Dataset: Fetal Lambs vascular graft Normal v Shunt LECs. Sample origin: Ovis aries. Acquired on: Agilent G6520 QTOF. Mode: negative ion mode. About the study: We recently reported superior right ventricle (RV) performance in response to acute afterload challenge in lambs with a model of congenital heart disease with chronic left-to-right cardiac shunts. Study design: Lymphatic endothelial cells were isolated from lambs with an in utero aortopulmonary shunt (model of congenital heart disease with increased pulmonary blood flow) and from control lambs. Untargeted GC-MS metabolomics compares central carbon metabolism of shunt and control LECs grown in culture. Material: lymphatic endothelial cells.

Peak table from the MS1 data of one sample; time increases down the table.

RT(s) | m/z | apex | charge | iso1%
155 | 262.931 | 9.6e2 | - | -
155 | 518.941 | 9.3e2 | - | -
155 | 1186.152 | 9.2e2 | - | -
155 | 755.987 | 9.1e2 | - | -
155 | 223.956 | 8.5e2 | - | -
156 | 343.248 | 1.3e3 | - | -
156 | 118.941 | 9.0e2 | - | -
157 | 419.884 | 1.4e3 | - | -
157 | 288.972 | 1.4e3 | - | -
157 | 421.880 | 1.2e3 | - | -
157 | 231.951 | 1.2e3 | - | -
157 | 299.195 | 1.1e3 | - | -
157 | 207.898 | 1.1e3 | - | -
157 | 211.133 | 1.1e3 | - | -
157 | 126.999 | 9.9e2 | - | -
157 | 464.899 | 9.3e2 | - | -
157 | 445.925 | 8.3e2 | - | -
157 | 190.885 | 8.1e2 | - | -
158 | 420.887 | 1.6e3 | - | -
158 | 363.009 | 1.6e3 | - | -
158 | 301.215 | 1.5e3 | - | -
158 | 406.867 | 1.4e3 | - | -
158 | 418.893 | 1.4e3 | - | -
158 | 158.919 | 1.3e3 | - | -
158 | 480.913 | 1.3e3 | - | -
158 | 160.915 | 1.2e3 | - | -
158 | 338.970 | 1.1e3 | - | -
158 | 365.013 | 1.1e3 | - | -
158 | 857.974 | 1.0e3 | - | -
158 | 291.966 | 1.0e3 | - | -
158 | 335.226 | 1.0e3 | - | -
158 | 176.984 | 1.0e3 | - | -
158 | 173.079 | 9.6e2 | - | -
158 | 466.894 | 9.3e2 | - | -
158 | 303.986 | 8.4e2 | - | -
158 | 421.886 | 8.2e2 | - | -
158 | 110.978 | 8.0e2 | - | -
159 | 321.216 | 1.5e3 | - | -
159 | 478.912 | 1.5e3 | - | -
159 | 492.931 | 1.4e3 | - | -
159 | 490.940 | 1.1e3 | - | -
159 | 394.845 | 1.1e3 | - | -
159 | 122.037 | 1.0e3 | - | -
159 | 1058.040 | 9.5e2 | - | -
159 | 581.953 | 9.3e2 | - | -
159 | 129.012 | 9.2e2 | - | -
159 | 125.096 | 9.1e2 | - | -
159 | 265.926 | 8.7e2 | - | -
159 | 479.910 | 8.7e2 | - | -
159 | 417.889 | 8.7e2 | - | -
159 | 999.922 | 8.6e2 | - | -
159 | 155.064 | 8.3e2 | - | -
159 | 1022.059 | 8.2e2 | - | -
160 | 289.969 | 1.5e3 | - | -
160 | 385.108 | 1.3e3 | - | -
160 | 1006.018 | 1.3e3 | - | -
160 | 241.213 | 1.2e3 | - | -
160 | 373.261 | 1.2e3 | - | -
160 | 312.171 | 1.1e3 | - | -
160 | 1036.067 | 1.1e3 | - | -
160 | 1042.033 | 1.1e3 | - | -
160 | 351.226 | 1.1e3 | - | -
160 | 1001.919 | 9.5e2 | - | -
160 | 91.034 | 9.4e2 | - | -
160 | 392.841 | 9.1e2 | - | -
160 | 581.958 | 9.1e2 | - | -
160 | 496.910 | 9.0e2 | - | -
160 | 388.829 | 8.6e2 | - | -
161 | 307.198 | 1.3e3 | - | -
161 | 263.929 | 1.3e3 | - | -
161 | 155.069 | 1.1e3 | - | -
161 | 226.953 | 9.0e2 | - | -
161 | 767.010 | 8.9e2 | - | -
161 | 223.953 | 8.9e2 | - | -
161 | 185.153 | 8.8e2 | - | -
161 | 518.953 | 8.2e2 | - | -
161 | 1065.984 | 8.1e2 | - | -
162 | 352.853 | 8.6e2 | - | -
163 | 243.966 | 1.4e3 | - | -
163 | 944.940 | 1.3e3 | - | -
163 | 844.946 | 1.3e3 | - | -
163 | 119.134 | 9.6e2 | - | -
163 | 350.847 | 9.1e2 | - | -
163 | 166.051 | 8.6e2 | - | -
164 | 188.937 | 9.6e2 | - | -
164 | 460.906 | 9.3e2 | - | -
164 | 181.003 | 9.2e2 | - | -
165 | 342.966 | 9.8e2 | - | -
166 | 155.947 | 8.9e2 | - | -
166 | 546.960 | 8.2e2 | - | -
167 | 202.987 | 1.5e3 | - | -
167 | 252.904 | 1.3e3 | - | -
167 | 470.884 | 1.1e3 | - | -
167 | 137.004 | 9.4e2 | - | -
167 | 241.973 | 9.2e2 | - | -
167 | 223.021 | 9.2e2 | - | -
168 | 644.961 | 1.6e3 | - | -
168 | 422.859 | 8.1e2 | - | -
169 | 482.942 | 1.0e3 | - | -
169 | 498.876 | 9.6e2 | - | -
169 | 432.903 | 8.6e2 | - | -
169 | 348.840 | 8.2e2 | - | -
170 | 412.850 | 1.4e3 | - | -
170 | 203.018 | 1.1e3 | - | -
170 | 594.964 | 1.0e3 | - | -
170 | 323.006 | 9.3e2 | - | -
170 | 424.844 | 8.9e2 | - | -
170 | 189.003 | 8.6e2 | - | -
170 | 530.963 | 8.6e2 | - | -
170 | 222.023 | 8.0e2 | - | -
171 | 180.999 | 1.2e3 | - | -
171 | 161.003 | 9.4e2 | - | -
172 | 352.848 | 8.0e2 | - | -
173 | 1040.040 | 9.0e2 | - | -
173 | 780.027 | 8.5e2 | - | -
175 | 134.976 | 9.0e2 | - | -
176 | 172.830 | 1.0e3 | - | -
176 | 241.970 | 1.0e3 | - | -
176 | 486.937 | 9.8e2 | - | -
176 | 222.028 | 9.5e2 | - | -
176 | 176.989 | 8.2e2 | - | -
177 | 365.015 | 1.1e3 | - | -
177 | 380.974 | 1.0e3 | - | -
177 | 209.003 | 8.5e2 | - | -
178 | 894.944 | 9.3e2 | - | -
179 | 323.009 | 1.3e3 | - | -
179 | 130.992 | 1.3e3 | - | -
179 | 249.973 | 1.3e3 | - | -
179 | 444.960 | 1.2e3 | - | -
179 | 330.981 | 1.2e3 | - | -
179 | 844.946 | 1.0e3 | - | -
179 | 180.860 | 9.2e2 | - | -
180 | 262.932 | 9.4e2 | - | -
180 | 1176.235 | 8.9e2 | - | -
181 | 252.905 | 9.5e2 | - | -
183 | 280.985 | 1.5e3 | - | -
183 | 412.846 | 1.4e3 | - | -
183 | 186.968 | 1.3e3 | - | -
183 | 220.923 | 9.1e2 | - | -
183 | 249.150 | 9.0e2 | - | -
184 | 164.999 | 1.1e3 | - | -
184 | 1032.982 | 9.6e2 | - | -
184 | 222.024 | 8.6e2 | - | -
184 | 196.979 | 8.4e2 | - | -
185 | 438.855 | 1.3e3 | - | -
185 | 161.000 | 8.7e2 | - | -
185 | 794.953 | 8.6e2 | - | -
186 | 218.927 | 1.2e3 | - | -
186 | 256.902 | 9.7e2 | - | -
186 | 744.948 | 8.3e2 | - | -
187 | 196.877 | 1.3e3 | - | -
187 | 406.869 | 9.8e2 | - | -
187 | 156.949 | 9.6e2 | - | -
187 | 209.005 | 9.4e2 | - | -
187 | 440.855 | 9.3e2 | - | -
187 | 727.996 | 8.7e2 | - | -
187 | 414.821 | 8.7e2 | - | -
187 | 189.006 | 8.3e2 | - | -
188 | 256.899 | 1.2e3 | - | -
188 | 344.971 | 8.4e2 | - | -
189 | 247.057 | 1.4e3 | - | -
189 | 421.230 | 1.1e3 | - | -
189 | 223.023 | 1.0e3 | - | -
190 | 194.986 | 1.0e3 | - | -
191 | 233.046 | 1.4e3 | - | -
192 | 295.230 | 1.0e3 | - | -
192 | 258.919 | 8.8e2 | - | -
192 | 152.036 | 8.8e2 | - | -
193 | 243.966 | 1.4e3 | - | -
193 | 252.903 | 1.2e3 | - | -
193 | 297.153 | 8.8e2 | - | -
193 | 250.016 | 8.5e2 | - | -
194 | 218.924 | 1.3e3 | - | -
194 | 406.862 | 9.7e2 | - | -
194 | 434.894 | 8.4e2 | - | -
195 | 180.996 | 1.3e3 | - | -
195 | 438.857 | 1.2e3 | - | -
195 | 138.940 | 8.2e2 | - | -
196 | 135.971 | 1.5e3 | - | -
196 | 208.069 | 1.5e3 | - | -
196 | 138.020 | 1.2e3 | - | -
196 | 186.970 | 1.1e3 | - | -
196 | 445.185 | 1.1e3 | - | -
196 | 436.865 | 1.1e3 | - | -
196 | 727.994 | 8.2e2 | - | -
196 | 448.883 | 8.2e2 | - | -
197 | 232.925 | 1.4e3 | - | -
197 | 440.850 | 8.3e2 | - | -
198 | 158.919 | 1.1e3 | - | -
198 | 335.223 | 1.0e3 | - | -
198 | 184.962 | 1.0e3 | - | -
198 | 395.248 | 9.2e2 | - | -
199 | 351.223 | 1.6e3 | - | -
199 | 361.014 | 1.0e3 | - | -
199 | 271.089 | 9.3e2 | - | -
200 | 297.152 | 1.1e3 | - | -
200 | 173.957 | 1.0e3 | - | -
201 | 276.947 | 1.4e3 | - | -
201 | 544.960 | 1.2e3 | - | -
201 | 395.242 | 1.2e3 | - | -
201 | 425.252 | 9.1e2 | - | -
202 | 235.181 | 1.1e3 | - | -
202 | 365.019 | 1.1e3 | - | -
202 | 422.850 | 9.3e2 | - | -
203 | 434.871 | 1.2e3 | - | -
203 | 278.946 | 1.1e3 | - | -
203 | 361.006 | 1.1e3 | - | -
203 | 377.235 | 1.1e3 | - | -
203 | 780.029 | 9.7e2 | - | -
203 | 484.943 | 9.6e2 | - | -
204 | 249.975 | 1.4e3 | - | -
204 | 218.927 | 1.1e3 | - | -
204 | 280.990 | 9.6e2 | - | -
204 | 136.872 | 8.6e2 | - | -
205 | 321.210 | 1.5e3 | - | -
205 | 381.230 | 1.1e3 | - | -
205 | 156.952 | 9.3e2 | - | -
205 | 209.066 | 8.1e2 | - | -
206 | 337.210 | 1.3e3 | - | -
206 | 323.191 | 1.1e3 | - | -
207 | 285.101 | 1.5e3 | - | -
207 | 544.966 | 1.0e3 | - | -
209 | 1040.037 | 1.3e3 | 1 | 28
209 | 406.861 | 1.0e3 | - | -
209 | 176.930 | 9.7e2 | - | -
209 | 363.009 | 8.7e2 | - | -
209 | 344.964 | 8.3e2 | - | -
210 | 269.243 | 1.1e3 | - | -
210 | 396.217 | 9.2e2 | - | -
211 | 984.998 | 1.3e3 | - | -
211 | 186.966 | 1.3e3 | - | -
211 | 297.244 | 1.3e3 | - | -
211 | 252.903 | 1.1e3 | - | -
211 | 223.020 | 9.4e2 | - | -
211 | 176.984 | 9.1e2 | - | -
212 | 352.854 | 1.1e3 | - | -
212 | 464.264 | 9.1e2 | - | -
212 | 367.216 | 8.9e2 | - | -
213 | 256.899 | 1.1e3 | - | -
213 | 161.003 | 1.0e3 | - | -
213 | 380.967 | 9.9e2 | - | -
214 | 440.856 | 9.0e2 | - | -
215 | 279.164 | 1.6e3 | - | -
215 | 247.057 | 1.2e3 | - | -
215 | 285.042 | 1.0e3 | - | -
215 | 412.851 | 1.0e3 | - | -
215 | 250.021 | 9.7e2 | - | -
215 | 277.201 | 9.4e2 | - | -
216 | 381.371 | 9.7e2 | - | -
217 | 220.925 | 1.0e3 | - | -
217 | 396.843 | 8.6e2 | - | -
217 | 498.878 | 8.3e2 | - | -
218 | 249.977 | 1.4e3 | - | -
218 | 351.223 | 8.6e2 | - | -
218 | 152.036 | 8.3e2 | - | -
218 | 352.849 | 8.1e2 | - | -
219 | 484.939 | 1.2e3 | - | -
219 | 218.926 | 1.1e3 | - | -
219 | 241.971 | 8.4e2 | - | -
219 | 235.178 | 8.3e2 | - | -
220 | 286.975 | 1.1e3 | - | -
220 | 119.135 | 8.2e2 | - | -
221 | 243.968 | 1.6e3 | - | -
221 | 283.067 | 1.5e3 | - | -
221 | 183.007 | 9.2e2 | - | -
221 | 266.151 | 8.3e2 | - | -
222 | 367.357 | 1.5e3 | - | -
222 | 181.005 | 1.1e3 | - | -
223 | 297.250 | 9.0e2 | - | -
223 | 444.941 | 8.4e2 | - | -
224 | 340.330 | 8.3e2 | - | -
224 | 258.921 | 8.1e2 | - | -
225 | 232.923 | 1.6e3 | - | -
225 | 247.052 | 1.2e3 | - | -
225 | 468.899 | 9.3e2 | 3 | 44
226 | 249.151 | 1.1e3 | - | -
227 | 352.853 | 9.6e2 | - | -
227 | 1161.971 | 8.1e2 | - | -
228 | 293.185 | 1.1e3 | - | -
228 | 249.975 | 1.0e3 | - | -
228 | 325.309 | 1.0e3 | - | -
229 | 323.008 | 1.3e3 | - | -
229 | 424.837 | 1.2e3 | - | -
229 | 164.997 | 8.9e2 | - | -
229 | 263.994 | 8.8e2 | - | -
229 | 321.203 | 8.4e2 | - | -
230 | 280.234 | 1.4e3 | - | -
230 | 218.924 | 1.3e3 | - | -
231 | 882.997 | 1.4e3 | - | -
231 | 160.998 | 1.0e3 | - | -
231 | 422.850 | 1.0e3 | - | -
231 | 330.978 | 9.7e2 | - | -
231 | 468.890 | 8.8e2 | - | -
231 | 277.197 | 8.4e2 | - | -
231 | 222.022 | 8.3e2 | - | -
231 | 426.834 | 8.0e2 | - | -
232 | 438.856 | 1.4e3 | - | -
232 | 186.967 | 1.3e3 | - | -
233 | 177.041 | 1.5e3 | - | -
233 | 216.922 | 1.4e3 | - | -
233 | 194.936 | 1.4e3 | - | -
233 | 173.960 | 9.5e2 | - | -
234 | 196.876 | 1.3e3 | - | -
234 | 325.306 | 1.1e3 | - | -
234 | 436.860 | 1.1e3 | 1 | 38
234 | 361.007 | 1.0e3 | - | -
234 | 223.020 | 9.6e2 | - | -
234 | 855.976 | 9.1e2 | - | -
235 | 498.878 | 8.8e2 | - | -
235 | 486.940 | 8.6e2 | - | -
235 | 336.898 | 8.6e2 | - | -
235 | 208.933 | 8.2e2 | - | -
236 | 174.955 | 9.9e2 | - | -
237 | 337.310 | 1.1e3 | - | -
237 | 295.225 | 1.1e3 | - | -
237 | 222.025 | 1.1e3 | - | -
237 | 344.975 | 8.8e2 | - | -
237 | 155.948 | 8.8e2 | - | -
238 | 396.214 | 9.5e2 | - | -
238 | 434.880 | 9.3e2 | - | -
238 | 161.002 | 8.9e2 | - | -
239 | 203.017 | 1.3e3 | - | -
239 | 293.191 | 1.0e3 | - | -
239 | 134.875 | 8.7e2 | - | -
240 | 165.001 | 1.3e3 | - | -
241 | 232.926 | 1.4e3 | - | -
241 | 230.982 | 1.2e3 | - | -
242 | 241.219 | 1.3e3 | - | -
242 | 445.191 | 1.1e3 | - | -
242 | 293.182 | 1.0e3 | - | -
242 | 286.976 | 9.3e2 | - | -
242 | 365.015 | 8.4e2 | - | -
243 | 280.990 | 1.2e3 | - | -
244 | 232.924 | 1.6e3 | - | -
244 | 256.896 | 1.0e3 | - | -
244 | 317.081 | 8.6e2 | - | -
245 | 367.248 | 1.2e3 | - | -
245 | 381.246 | 9.4e2 | - | -
245 | 402.977 | 8.6e2 | - | -
245 | 152.039 | 8.6e2 | - | -
246 | 339.198 | 1.3e3 | - | -
246 | 286.272 | 1.0e3 | - | -
246 | 253.024 | 9.1e2 | - | -
246 | 156.952 | 9.0e2 | - | -
246 | 396.838 | 8.1e2 | - | -
247 | 247.056 | 1.4e3 | - | -
247 | 138.019 | 1.3e3 | - | -
247 | 235.179 | 1.3e3 | - | -
248 | 243.969 | 1.3e3 | - | -
248 | 438.850 | 1.2e3 | - | -
248 | 457.227 | 1.0e3 | - | -
248 | 256.900 | 1.0e3 | - | -
248 | 394.846 | 9.2e2 | - | -
249 | 440.850 | 9.1e2 | - | -
249 | 262.930 | 8.5e2 | - | -
250 | 446.893 | 8.2e2 | - | -
251 | 194.936 | 1.4e3 | - | -
251 | 319.230 | 1.3e3 | - | -
251 | 170.833 | 1.1e3 | - | -
251 | 1176.235 | 9.8e2 | - | -
251 | 136.871 | 9.2e2 | - | -
251 | 352.849 | 9.0e2 | - | -
251 | 434.875 | 8.8e2 | - | -
252 | 280.987 | 1.3e3 | - | -
252 | 367.243 | 1.3e3 | - | -
252 | 134.974 | 1.0e3 | - | -
252 | 482.938 | 9.0e2 | - | -
253 | 184.960 | 1.0e3 | - | -
253 | 401.234 | 1.0e3 | - | -
253 | 249.152 | 9.1e2 | - | -
253 | 468.903 | 8.0e2 | - | -
254 | 365.264 | 1.6e3 | - | -
254 | 187.099 | 1.3e3 | - | -
254 | 323.249 | 1.2e3 | - | -
256 | 436.861 | 1.2e3 | - | -
257 | 216.924 | 1.4e3 | - | -
257 | 253.090 | 8.8e2 | - | -
257 | 401.239 | 8.1e2 | - | -
258 | 807.989 | 1.2e3 | - | -
258 | 220.921 | 8.4e2 | - | -
259 | 201.113 | 1.5e3 | - | -
259 | 173.957 | 1.1e3 | - | -
259 | 277.206 | 1.0e3 | - | -
259 | 486.937 | 8.8e2 | - | -
259 | 98.952 | 8.5e2 | - | -
259 | 342.960 | 8.4e2 | - | -
259 | 194.988 | 8.4e2 | - | -
259 | 209.070 | 8.2e2 | - | -
260 | 445.191 | 1.2e3 | - | -
260 | 189.004 | 8.5e2 | - | -
261 | 406.865 | 1.1e3 | - | -
261 | 361.010 | 9.9e2 | - | -
261 | 984.995 | 9.7e2 | - | -
261 | 209.006 | 9.7e2 | - | -
261 | 1176.224 | 9.0e2 | - | -
261 | 484.940 | 8.9e2 | - | -
261 | 352.231 | 8.5e2 | - | -
262 | 202.030 | 1.3e3 | - | -
262 | 161.004 | 8.7e2 | - | -
263 | 252.098 | 1.2e3 | - | -
